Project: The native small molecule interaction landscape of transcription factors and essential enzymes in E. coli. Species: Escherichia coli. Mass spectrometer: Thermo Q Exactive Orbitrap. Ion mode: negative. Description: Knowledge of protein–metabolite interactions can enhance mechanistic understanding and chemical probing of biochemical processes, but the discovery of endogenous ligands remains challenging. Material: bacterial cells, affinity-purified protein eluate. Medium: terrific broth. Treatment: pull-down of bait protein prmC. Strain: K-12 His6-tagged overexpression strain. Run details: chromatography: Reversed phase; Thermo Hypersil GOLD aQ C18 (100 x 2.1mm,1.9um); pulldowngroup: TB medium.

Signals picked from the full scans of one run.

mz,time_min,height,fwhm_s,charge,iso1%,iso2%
159.029,0.90,4.6e5,5,-,-,-
174.946,0.90,2.4e5,5,-,-,-
142.050,0.92,7.8e6,4,1,7,-
149.044,0.92,1.2e6,8,-,-,-
115.002,0.92,1.1e6,4,-,-,-
186.076,0.92,1.1e6,8,1,10,-
133.013,0.92,9.1e5,4,-,-,-
197.012,0.92,7.0e5,4,-,-,-
179.055,0.92,7.0e5,4,-,-,-
152.985,0.92,6.7e5,4,-,-,-
223.082,0.92,6.2e5,5,-,-,-
147.029,0.92,6.2e5,4,-,-,-
216.928,0.92,5.4e5,4,-,-,-
177.022,0.92,5.3e5,4,-,-,-
193.071,0.92,5.2e5,5,-,-,-
237.097,0.92,4.8e5,8,-,-,-
189.039,0.92,3.4e5,4,-,-,-
173.044,0.92,3.4e5,11,-,-,-
203.055,0.92,3.4e5,5,-,-,-
275.090,0.92,3.3e5,4,-,-,-
163.024,0.92,3.3e5,4,-,-,-
177.039,0.92,3.2e5,4,-,-,-
193.017,0.92,3.2e5,4,-,-,-
129.018,0.92,3.1e5,12,-,-,-
138.889,0.92,2.9e5,8,-,-,-
169.833,0.92,2.6e5,5,-,-,-
267.108,0.92,2.6e5,5,-,-,-
235.082,0.92,2.6e5,8,-,-,-
165.076,0.92,2.3e5,4,-,-,-
191.055,0.92,2.2e5,4,-,-,-
177.076,0.92,2.2e5,7,-,-,-
135.029,0.92,2.2e5,4,-,-,-
160.060,0.92,2.0e5,5,-,-,-
221.066,0.92,2.0e5,4,-,-,-
136.897,0.92,1.9e5,7,-,-,-
187.024,0.92,1.9e5,4,-,-,-
201.040,0.92,1.9e5,6,-,-,-
185.045,0.92,1.8e5,5,-,-,-
231.050,0.92,1.8e5,6,-,-,-
175.024,0.92,1.7e5,4,-,-,-
311.134,0.92,1.7e5,5,-,-,-
253.092,0.92,1.6e5,4,-,-,-
135.944,0.92,1.6e5,11,-,-,-
171.029,0.92,1.6e5,5,-,-,-
219.050,0.92,1.6e5,4,-,-,-
182.996,0.92,1.6e5,4,-,-,-
279.108,0.92,1.6e5,7,-,-,-
207.050,0.92,1.6e5,5,-,-,-
215.055,0.92,1.5e5,6,-,-,-
331.116,0.92,1.5e5,5,-,-,-
171.830,0.92,1.4e5,6,-,-,-
134.894,0.98,3.1e7,6,-,-,-
136.891,0.98,1.1e7,6,-,-,-
148.951,0.98,1.0e7,6,-,-,-
135.894,0.98,3.5e6,6,-,-,-
200.092,0.98,2.0e6,5,1,9,-
132.899,0.98,1.5e6,6,-,-,-
132.867,0.98,1.3e6,6,-,-,-
137.891,0.98,1.2e6,6,-,-,-
145.049,0.98,9.7e5,10,-,-,-
154.927,0.98,9.2e5,5,-,-,-
126.904,0.98,8.6e5,6,-,-,-
156.029,0.98,8.1e5,5,-,-,-
163.060,0.98,5.8e5,8,-,-,-
207.087,0.98,5.2e5,5,-,-,-
150.947,0.98,4.5e5,6,-,-,-
119.034,0.98,4.3e5,10,-,-,-
205.071,0.98,3.4e5,5,-,-,-
168.066,0.98,3.2e5,5,-,-,-
156.924,0.98,2.8e5,4,-,-,-
131.034,0.98,2.6e5,11,-,-,-
175.060,0.98,2.6e5,5,-,-,-
251.113,0.98,2.5e5,5,-,-,-
281.124,0.98,2.2e5,8,-,-,-
124.076,0.98,2.0e5,4,-,-,-
187.060,0.98,1.8e5,5,-,-,-
165.018,0.98,1.7e5,5,-,-,-
198.076,0.98,1.7e5,4,-,-,-
249.098,0.98,1.6e5,7,-,-,-
156.102,0.98,1.4e5,6,-,-,-
144.964,1.00,3.1e6,5,-,-,-
233.103,1.00,2.6e6,6,1,12,-
205.932,1.00,1.5e6,6,-,-,-
214.108,1.00,1.1e6,6,-,-,-
263.891,1.00,8.7e5,5,-,-,-
304.857,1.00,6.4e5,5,-,-,-
208.920,1.00,5.9e5,5,-,-,-
187.097,1.00,4.8e5,8,-,-,-
207.929,1.00,4.8e5,5,-,-,-
171.065,1.00,3.6e5,5,-,-,-
158.943,1.00,3.1e5,5,-,-,-
159.065,1.00,3.1e5,7,-,-,-
224.803,1.00,3.0e5,4,-,-,-
152.034,1.00,2.8e5,6,-,-,-
110.035,1.00,2.6e5,5,-,-,-
173.081,1.00,2.4e5,8,-,-,-
133.049,1.00,2.3e5,6,-,-,-
131.070,1.00,2.2e5,6,-,-,-
381.119,1.00,2.0e5,5,-,-,-
117.054,1.00,2.0e5,7,-,-,-
215.092,1.00,1.9e5,7,-,-,-
231.087,1.00,1.9e5,5,-,-,-
228.124,1.00,1.8e5,6,-,-,-
227.092,1.00,1.7e5,5,-,-,-
189.076,1.00,1.6e5,5,-,-,-
168.029,1.00,1.6e5,5,-,-,-
203.092,1.00,1.5e5,5,-,-,-
127.075,1.00,1.4e5,5,-,-,-
259.118,1.00,1.4e5,6,-,-,-
245.925,1.02,1.5e6,5,-,-,-
311.897,1.02,1.2e6,5,-,-,-
270.932,1.02,1.2e6,5,-,-,-
286.890,1.02,1.1e6,6,-,-,-
180.925,1.02,1.1e6,6,-,-,-
351.889,1.02,9.3e5,6,-,-,-
170.081,1.02,8.6e5,7,-,-,-
352.862,1.02,8.5e5,7,-,-,-
123.901,1.02,7.5e5,8,-,-,-
310.924,1.02,7.4e5,6,-,-,-
376.896,1.02,6.9e5,6,-,-,-
417.861,1.02,6.8e5,6,-,-,-
253.072,1.02,6.0e5,7,-,-,-
416.888,1.02,6.0e5,5,-,-,-
246.898,1.02,5.8e5,6,-,-,-
273.920,1.02,5.2e5,5,-,-,-
247.922,1.02,4.7e5,5,-,-,-
220.918,1.02,4.5e5,6,-,-,-
314.885,1.02,4.4e5,6,-,-,-
457.854,1.02,4.3e5,5,-,-,-
248.913,1.02,4.2e5,5,-,-,-
313.894,1.02,4.1e5,5,-,-,-
118.950,1.02,3.8e5,11,-,-,-
288.887,1.02,3.8e5,5,-,-,-
183.950,1.02,3.4e5,6,-,-,-
354.877,1.02,3.3e5,5,-,-,-
379.884,1.02,3.3e5,5,-,-,-
313.912,1.02,3.2e5,5,-,-,-
182.922,1.02,3.2e5,5,-,-,-
125.899,1.02,2.9e5,10,-,-,-
126.091,1.02,2.8e5,7,-,-,-
354.859,1.02,2.8e5,5,-,-,-
151.039,1.02,2.6e5,7,-,-,-
277.129,1.02,2.6e5,6,-,-,-
420.850,1.02,2.1e5,5,-,-,-
186.938,1.02,1.6e5,5,-,-,-
221.102,1.02,1.4e5,7,-,-,-
107.007,1.04,2.3e6,9,-,-,-
277.972,1.04,1.8e6,7,-,-,-
280.960,1.04,1.0e6,7,-,-,-
121.028,1.04,9.4e5,10,-,-,-
147.973,1.04,7.2e5,13,-,-,-
564.790,1.04,5.4e5,6,-,-,-
392.855,1.04,5.0e5,6,-,-,-
458.826,1.04,4.9e5,22,-,-,-
182.988,1.04,4.9e5,12,-,-,-
498.819,1.04,4.7e5,8,-,-,-
218.949,1.04,4.5e5,14,-,-,-
112.984,1.04,4.4e5,14,-,-,-
523.825,1.04,4.3e5,8,-,-,-
294.976,1.04,3.9e5,7,-,-,-
109.996,1.04,3.8e5,9,-,-,-
670.755,1.04,3.8e5,19,-,-,-
342.971,1.04,3.6e5,6,-,-,-
134.046,1.04,3.6e5,8,-,-,-
212.000,1.04,3.3e5,6,-,-,-
776.718,1.04,3.2e5,12,-,-,-
710.747,1.04,3.1e5,6,-,-,-
283.949,1.04,3.0e5,7,-,-,-
563.818,1.04,3.0e5,5,-,-,-
629.790,1.04,2.6e5,5,-,-,-
604.784,1.04,2.6e5,5,-,-,-
223.943,1.04,2.3e5,6,-,-,-
345.959,1.04,2.1e5,5,-,-,-
124.011,1.04,1.4e5,5,-,-,-
135.044,1.06,1.1e7,8,1,9,-
252.965,1.06,5.0e6,9,-,-,-
212.972,1.06,3.4e6,9,-,-,-
215.961,1.06,1.8e6,10,-,-,-
383.936,1.06,1.6e6,8,-,-,-
317.964,1.06,1.5e6,8,-,-,-
143.107,1.06,1.3e6,12,1,11,-
386.924,1.06,7.9e5,8,-,-,-
269.969,1.06,7.3e5,9,-,-,-
184.097,1.06,7.0e5,8,-,-,-
320.953,1.06,6.7e5,8,-,-,-
229.977,1.06,6.1e5,9,-,-,-
469.171,1.06,5.6e5,6,-,-,-
488.927,1.06,5.2e5,6,-,-,-
448.935,1.06,5.2e5,7,-,-,-
382.963,1.06,4.1e5,6,-,-,-
451.923,1.06,3.4e5,6,-,-,-
554.899,1.06,3.1e5,5,-,-,-
491.917,1.06,3.0e5,6,-,-,-
242.176,1.06,2.9e5,6,-,-,-
988.645,1.06,2.8e5,16,-,-,-
116.906,1.06,2.6e5,6,-,-,-
735.754,1.06,2.5e5,5,-,-,-
557.888,1.06,2.4e5,6,-,-,-
338.929,1.06,2.4e5,12,-,-,-
385.952,1.06,2.4e5,5,-,-,-
334.968,1.06,2.2e5,5,-,-,-
232.965,1.06,2.2e5,13,-,-,-
140.107,1.06,2.1e5,7,-,-,-
118.903,1.06,2.1e5,10,-,-,-
389.913,1.06,2.0e5,6,-,-,-
323.941,1.06,1.9e5,6,-,-,-
250.108,1.06,1.7e5,7,-,-,-
318.937,1.08,4.2e6,8,-,-,-
255.954,1.08,2.4e6,12,-,-,-
423.929,1.08,1.8e6,7,-,-,-
426.917,1.08,1.0e6,8,-,-,-
489.900,1.08,1.0e6,7,-,-,-
529.893,1.08,6.9e5,7,-,-,-
492.889,1.08,6.0e5,8,-,-,-
595.865,1.08,5.7e5,8,-,-,-
335.941,1.08,5.5e5,9,-,-,-
167.019,1.08,4.2e5,20,-,-,-
463.921,1.08,4.2e5,7,-,-,-
598.853,1.08,3.9e5,7,-,-,-
440.933,1.08,3.3e5,8,-,-,-
547.869,1.08,2.6e5,8,-,-,-
638.847,1.08,2.5e5,5,-,-,-
635.857,1.08,2.5e5,6,-,-,-
154.993,1.08,2.3e5,10,-,-,-
449.202,1.08,2.2e5,5,-,-,-
165.983,1.08,1.9e5,10,-,-,-
283.118,1.08,1.6e5,5,-,-,-
187.966,1.09,5.7e6,13,-,-,-
358.930,1.09,4.5e6,8,-,-,-
424.901,1.09,3.3e6,8,-,-,-
464.894,1.09,2.3e6,9,-,-,-
530.865,1.09,1.9e6,8,-,-,-
321.925,1.09,1.9e6,9,-,-,-
361.918,1.09,1.8e6,10,-,-,-
570.858,1.09,1.2e6,8,-,-,-
636.830,1.09,1.1e6,8,-,-,-
171.138,1.09,1.0e6,9,-,-,-
676.822,1.09,7.6e5,7,-,-,-
848.759,1.09,7.5e5,7,-,-,-
398.922,1.09,7.3e5,9,-,-,-
742.794,1.09,7.2e5,7,-,-,-
292.958,1.09,6.1e5,8,-,-,-
639.819,1.09,5.9e5,8,-,-,-
375.933,1.09,5.2e5,9,-,-,-
324.914,1.09,4.9e5,15,-,-,-
679.811,1.09,4.8e5,7,-,-,-
532.882,1.09,4.3e5,8,-,-,-
745.784,1.09,4.3e5,7,-,-,-
293.176,1.09,4.1e5,6,-,-,-
836.741,1.09,3.7e5,6,-,-,-
115.075,1.09,3.0e5,20,-,-,-
429.905,1.09,2.7e5,9,-,-,-
1101.651,1.09,2.7e5,7,-,-,-
244.963,1.09,2.4e5,19,-,-,-
587.863,1.09,2.4e5,7,-,-,-
957.710,1.09,2.2e5,8,-,-,-
506.904,1.09,2.1e5,7,-,-,-
129.091,1.09,2.0e5,58,-,-,-
704.817,1.09,1.9e5,5,-,-,-
241.974,1.09,1.9e5,5,-,-,-
401.910,1.09,1.8e5,9,-,-,-
295.946,1.09,1.8e5,12,-,-,-
337.920,1.09,1.5e5,8,-,-,-
293.931,1.11,1.0e7,10,1,2,2
359.902,1.11,1.0e7,10,1,3,2
399.895,1.11,7.0e6,9,-,-,-
227.958,1.11,6.3e6,12,-,-,-
465.866,1.11,4.8e6,10,1,5,-
505.859,1.11,3.7e6,9,1,6,-
190.954,1.11,3.5e6,25,-,-,-
253.938,1.11,3.5e6,13,-,-,-
571.831,1.11,2.7e6,9,1,8,-
611.823,1.11,2.0e6,9,-,-,-
184.967,1.11,1.8e6,34,-,-,-
427.889,1.11,1.7e6,10,-,-,-
677.795,1.11,1.6e6,8,-,-,-
717.788,1.11,1.6e6,8,-,-,-
144.974,1.11,1.6e6,12,-,-,-
823.752,1.11,1.6e6,7,-,-,-
140.977,1.11,1.5e6,32,-,-,-
783.759,1.11,1.4e6,7,-,-,-
467.882,1.11,1.2e6,9,-,-,-
204.970,1.11,1.1e6,19,-,-,-
752.753,1.11,1.1e6,7,1,22,31
751.259,1.11,1.1e6,8,1,34,-
533.854,1.11,1.0e6,8,-,-,-
771.256,1.11,1.0e6,7,-,-,-
718.274,1.11,9.8e5,7,-,-,-
121.031,1.11,9.0e5,13,-,-,-
176.975,1.11,8.5e5,12,-,-,-
804.242,1.11,8.4e5,7,1,41,-
805.736,1.11,8.2e5,7,-,-,-
310.935,1.11,8.2e5,16,-,-,-
614.813,1.11,7.7e5,12,-,-,-
995.687,1.11,7.5e5,6,-,-,-
573.847,1.11,7.4e5,8,-,-,-
698.278,1.11,7.0e5,7,-,-,-
786.749,1.11,6.8e5,8,-,-,-
593.807,1.11,6.8e5,9,-,-,-
889.723,1.11,6.5e5,7,-,-,-
333.923,1.11,6.3e5,10,-,-,-
168.972,1.11,6.3e5,28,-,-,-
858.718,1.11,6.2e5,7,-,-,-
998.674,1.11,6.0e5,8,-,-,-
150.961,1.11,5.8e5,21,-,-,-
730.776,1.11,5.3e5,6,-,-,-
911.700,1.11,5.2e5,7,-,-,-
930.202,1.11,5.2e5,6,-,-,-
416.899,1.11,5.1e5,14,-,-,-
851.747,1.11,5.0e5,7,-,-,-
441.905,1.11,4.6e5,9,-,-,-
789.736,1.11,4.5e5,6,3,96,-
964.682,1.11,4.4e5,7,-,-,-
1144.631,1.11,4.3e5,8,-,-,-
1035.680,1.11,4.3e5,8,-,-,-
258.942,1.11,4.3e5,16,-,-,-
749.761,1.11,4.2e5,9,1,72,-
364.906,1.11,4.1e5,14,-,-,-
590.814,1.11,4.1e5,14,-,-,-
803.753,1.11,4.0e5,8,-,-,-
785.253,1.11,3.8e5,7,-,-,-
1076.644,1.11,3.8e5,8,-,-,-
438.914,1.11,3.8e5,8,-,-,-
1141.644,1.11,3.8e5,7,-,-,-
645.295,1.11,3.6e5,8,-,-,-
481.899,1.11,3.6e5,9,-,-,-
267.951,1.11,3.6e5,10,-,-,-
1037.155,1.11,3.4e5,7,-,-,-
780.761,1.11,3.4e5,6,-,-,-
963.187,1.11,3.3e5,7,-,-,-
271.949,1.11,3.3e5,9,-,-,-
430.878,1.11,3.2e5,13,-,-,-
800.763,1.11,3.1e5,10,-,-,-
1017.663,1.11,3.1e5,6,-,-,-
785.777,1.11,3.1e5,6,-,-,-
812.739,1.11,3.0e5,7,-,-,-
983.184,1.11,3.0e5,7,-,-,-
931.191,1.11,3.0e5,8,-,-,-
732.271,1.11,2.9e5,6,-,-,-
1288.571,1.11,2.9e5,7,-,-,-
726.775,1.11,2.9e5,7,1,57,-
588.834,1.11,2.9e5,9,-,-,-
951.186,1.11,2.9e5,8,2,112,-
966.677,1.11,2.8e5,5,-,-,-
242.947,1.11,2.8e5,9,-,-,-
1016.170,1.11,2.8e5,7,2,87,-
128.979,1.11,2.8e5,10,-,-,-
817.397,1.11,2.7e5,6,-,-,-
378.922,1.11,2.7e5,9,-,-,-
127.000,1.11,2.7e5,13,-,-,-
877.220,1.11,2.7e5,7,-,-,-
381.879,1.11,2.7e5,12,-,-,-
909.033,1.11,2.6e5,7,-,-,-
216.968,1.11,2.5e5,12,-,-,-
1082.657,1.11,2.5e5,10,-,-,-
942.708,1.11,2.4e5,7,-,-,-
1268.575,1.11,2.4e5,8,-,-,-
673.794,1.11,2.4e5,7,-,-,-
929.717,1.11,2.3e5,7,-,-,-
536.842,1.11,2.2e5,12,-,-,-
1182.607,1.11,2.2e5,7,-,-,-
705.770,1.11,2.2e5,9,-,-,-
628.828,1.11,2.2e5,7,-,-,-
694.802,1.11,2.2e5,7,-,-,-
1104.636,1.11,2.2e5,5,-,-,-
804.742,1.11,2.1e5,8,-,-,-
840.755,1.11,2.1e5,9,-,-,-
470.871,1.11,2.1e5,12,-,-,-
1222.599,1.11,2.1e5,6,-,-,-
886.724,1.11,2.0e5,10,-,-,-
282.940,1.11,2.0e5,10,-,-,-
1160.625,1.11,2.0e5,8,-,-,-
125.991,1.11,1.9e5,7,-,-,-
1155.946,1.11,1.9e5,8,-,-,-
1131.626,1.11,1.9e5,7,-,-,-
302.931,1.11,1.9e5,12,-,-,-
272.958,1.11,1.8e5,12,-,-,-
992.686,1.11,1.8e5,9,-,-,-
642.806,1.11,1.8e5,12,-,-,-
444.894,1.11,1.8e5,7,-,-,-
1321.559,1.11,1.8e5,5,-,-,-
1012.697,1.11,1.6e5,8,-,-,-
400.867,1.13,2.3e7,18,1,5,1
334.896,1.13,1.7e7,19,1,4,2
612.796,1.13,1.1e7,12,1,13,-
824.724,1.13,1.0e7,9,1,16,8
718.760,1.13,8.9e6,8,1,17,-
367.881,1.13,7.8e6,14,1,6,-
440.860,1.13,7.8e6,18,1,6,-
930.689,1.13,6.9e6,8,1,17,8
294.903,1.13,6.6e6,21,1,4,-
546.824,1.13,6.3e6,14,1,10,-
347.885,1.13,5.9e6,18,-,-,-
506.831,1.13,5.9e6,14,1,8,-
122.966,1.13,5.4e6,26,-,-,-
665.778,1.13,5.2e6,8,1,26,-
685.774,1.13,4.5e6,8,1,12,-
632.792,1.13,4.2e6,8,1,10,-
738.756,1.13,4.0e6,8,1,11,-
188.938,1.13,4.0e6,28,-,-,-
